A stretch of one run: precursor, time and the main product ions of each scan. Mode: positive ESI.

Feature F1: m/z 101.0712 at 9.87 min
101.110[10]
101.090[16]
101.071[100]
101.055[14]

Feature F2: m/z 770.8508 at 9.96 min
745.837[24]
722.768[24]
567.874[23]
566.890[41]
566.823[20]
500.850[21]
498.915[42]
463.855[22]
430.909[20]
364.953[30]
363.934[19]
362.927[45]
294.930[21]
288.913[25]
230.925[25]
227.953[59]
226.947[100]
132.130[22]

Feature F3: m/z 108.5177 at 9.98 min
100.012[11]
99.007[30]
98.015[100]
97.027[40]
90.947[23]
89.958[19]
88.019[32]
81.940[31]

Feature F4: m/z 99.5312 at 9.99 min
98.009[47]
97.030[68]
97.010[59]
93.960[24]
88.024[100]
88.005[35]
84.965[27]
83.998[31]
82.014[26]
79.019[72]
76.935[20]

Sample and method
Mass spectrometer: maXis
Run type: blank
Method: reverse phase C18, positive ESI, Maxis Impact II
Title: Lululemon clothes study
Accession: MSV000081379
